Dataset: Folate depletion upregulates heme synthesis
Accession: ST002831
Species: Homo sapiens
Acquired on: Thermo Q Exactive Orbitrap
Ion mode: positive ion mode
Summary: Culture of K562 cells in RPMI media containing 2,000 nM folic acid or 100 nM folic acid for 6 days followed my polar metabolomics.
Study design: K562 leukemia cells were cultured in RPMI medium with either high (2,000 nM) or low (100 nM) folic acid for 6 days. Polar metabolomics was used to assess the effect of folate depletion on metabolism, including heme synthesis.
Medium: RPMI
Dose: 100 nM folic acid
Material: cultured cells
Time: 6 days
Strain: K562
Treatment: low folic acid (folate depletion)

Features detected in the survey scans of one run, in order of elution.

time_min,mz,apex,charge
6.44,339.264,3.4e5,-
6.44,138.055,3.1e5,-
6.44,198.088,2.2e5,-
6.44,128.954,2.0e5,-
6.44,601.336,1.8e5,-
6.44,130.061,1.4e5,-
6.44,189.179,1.2e5,-
6.44,203.223,9.4e4,-
6.48,165.051,3.4e5,-
6.48,124.025,2.0e5,-
6.48,270.218,1.6e5,-
6.48,326.108,1.2e5,-
6.48,181.029,1.1e5,-
6.48,331.064,1.0e5,-
6.51,370.077,1.0e6,-
6.51,123.055,9.5e5,-
6.51,310.113,6.3e5,-
6.51,329.098,5.2e5,-
6.51,233.059,4.2e5,-
6.51,255.109,3.5e5,-
6.51,282.120,2.4e5,-
6.51,213.051,2.3e5,-
6.51,140.002,2.2e5,-
6.51,236.077,2.1e5,-
6.51,214.119,2.0e5,-
6.51,257.113,1.4e5,-
6.51,433.332,1.3e5,-
6.55,153.030,1.4e6,-
6.55,293.075,1.3e6,-
6.55,172.024,1.2e6,-
6.55,188.056,1.1e6,-
6.55,376.088,1.0e6,-
6.55,215.067,9.2e5,-
6.55,403.098,8.7e5,-
6.55,303.082,7.8e5,-
6.55,257.077,7.7e5,-
6.55,214.083,7.6e5,-
6.55,259.093,6.7e5,-
6.55,200.056,6.6e5,-
6.55,268.103,6.2e5,-
6.55,211.072,6.2e5,-
6.55,154.050,5.7e5,-
6.55,243.098,5.6e5,-
6.55,386.072,5.3e5,-
6.55,191.067,5.3e5,-
6.55,233.077,5.3e5,-
6.55,301.103,5.3e5,-
6.55,199.072,5.1e5,-
6.55,226.071,5.1e5,-
6.55,172.061,4.9e5,-
6.55,305.098,4.4e5,-
6.55,84.045,4.2e5,-
6.55,197.056,4.0e5,-
6.55,404.119,3.9e5,-
6.55,256.082,3.8e5,-
6.55,178.071,3.6e5,-
6.55,431.130,3.5e5,-
6.55,408.054,3.4e5,-
6.55,128.034,3.2e5,-
6.55,286.104,3.1e5,-
6.55,302.087,2.7e5,-
6.55,270.109,2.6e5,-
6.55,272.089,2.4e5,-
6.55,366.103,2.4e5,-
6.55,280.103,2.1e5,-
6.55,285.072,2.1e5,-
6.55,292.103,2.1e5,-
6.55,238.082,2.1e5,-
6.55,315.119,2.1e5,-
6.55,343.113,2.0e5,-
6.55,160.061,2.0e5,-
6.55,131.082,1.7e5,-
6.55,331.114,1.7e5,-
6.55,270.061,1.7e5,-
6.55,212.104,1.6e5,-
6.55,341.062,1.6e5,-
6.55,337.077,1.5e5,-
6.55,261.072,1.5e5,-
6.55,100.039,1.5e5,-
6.55,128.071,1.4e5,-
6.55,273.108,1.4e5,-
6.55,285.108,1.3e5,-
6.55,253.130,1.2e5,-
6.55,218.085,1.2e5,-
6.55,119.086,1.2e5,-
6.55,99.044,1.2e5,-
6.55,152.035,1.1e5,-
6.58,228.051,1.1e6,-
6.58,113.035,9.9e5,-
6.58,258.061,7.7e5,-
6.58,220.082,7.2e5,-
6.58,460.145,7.1e5,-
6.58,229.082,6.9e5,-
6.58,234.061,6.2e5,-
6.58,216.050,5.8e5,-
6.58,290.087,5.7e5,-
6.58,358.077,5.2e5,-
6.58,212.056,4.8e5,-
6.58,252.072,4.6e5,-
6.58,315.082,4.4e5,-
6.58,269.077,4.4e5,-
6.58,359.060,4.1e5,-
6.58,297.024,4.1e5,-
6.58,182.045,4.0e5,-
6.58,276.072,3.9e5,-
6.58,387.104,3.8e5,-
6.58,292.066,3.8e5,-
6.58,418.098,3.7e5,-
6.58,317.049,3.5e5,-
6.58,402.140,3.4e5,-
6.58,248.113,3.2e5,-
6.58,262.092,3.1e5,-
6.58,154.014,3.1e5,-
6.58,354.103,3.0e5,-
6.58,288.071,2.9e5,-
6.58,355.075,2.9e5,-
6.58,142.050,2.9e5,-
6.58,153.018,2.8e5,-
6.58,111.008,2.6e5,-
6.58,328.066,2.5e5,-
6.58,143.045,2.4e5,-
6.58,141.030,2.4e5,-
6.58,168.029,2.3e5,-
6.58,266.087,2.2e5,-
6.58,360.093,2.2e5,-
6.58,119.082,2.2e5,-
6.58,265.093,2.2e5,-
6.58,381.044,2.1e5,-
6.58,241.034,2.1e5,-
6.58,327.083,2.0e5,-
6.58,174.040,2.0e5,-
6.58,274.055,2.0e5,-
6.58,411.124,2.0e5,-
6.58,244.093,2.0e5,-
6.58,318.082,1.9e5,-
6.58,300.119,1.9e5,-
6.58,422.130,1.8e5,-
6.58,235.093,1.8e5,-
6.58,347.108,1.8e5,-
6.58,240.051,1.7e5,-
6.58,364.088,1.7e5,-
6.58,424.109,1.7e5,-
6.58,281.076,1.6e5,-
6.58,297.072,1.6e5,-
6.58,176.038,1.6e5,-
6.58,582.131,1.5e5,-
6.58,324.093,1.3e5,-
6.58,286.055,1.3e5,-
6.58,286.092,1.2e5,-
6.62,164.056,1.4e6,-
6.62,374.072,1.3e6,1
6.62,357.045,1.2e6,1
6.62,190.108,1.2e6,-
6.62,139.050,1.1e6,-
6.62,184.108,8.5e5,-
6.62,299.087,6.3e5,-
6.62,394.098,5.9e5,-
6.62,232.108,5.4e5,-
6.62,273.072,5.2e5,-
6.62,287.088,3.9e5,-
6.62,373.088,3.7e5,-
6.62,401.119,3.0e5,-
6.62,339.103,2.9e5,-
6.62,342.082,2.7e5,-
6.62,476.104,2.6e5,-
6.62,362.072,2.6e5,-
6.62,134.081,2.4e5,-
6.62,334.077,2.4e5,-
6.62,298.056,2.3e5,-
6.62,180.030,2.2e5,-
6.62,399.054,2.1e5,-
6.62,359.109,2.1e5,-
6.62,304.103,2.1e5,-
6.62,166.098,2.0e5,-
6.62,219.061,1.9e5,-
6.62,663.455,1.9e5,-
6.62,248.077,1.8e5,-
6.62,187.024,1.7e5,-
6.62,295.043,1.7e5,-
6.62,313.103,1.6e5,-
6.62,377.072,1.6e5,-
6.62,304.066,1.6e5,-
6.62,475.120,1.5e5,-
6.62,420.114,1.5e5,-
6.62,183.040,1.2e5,-
6.62,90.055,1.2e5,-
6.65,356.061,8.0e5,1
6.65,417.067,7.8e5,-
6.65,143.034,7.6e5,-
6.65,171.029,7.0e5,-
6.65,402.103,6.6e5,-
6.65,379.027,6.3e5,-
6.65,193.022,5.1e5,-
6.65,439.049,3.6e5,-
6.65,434.093,3.5e5,-
6.65,345.045,2.8e5,-
6.65,139.003,2.6e5,-
6.65,462.125,2.6e5,-
6.65,255.061,2.5e5,-
6.65,226.033,2.1e5,-
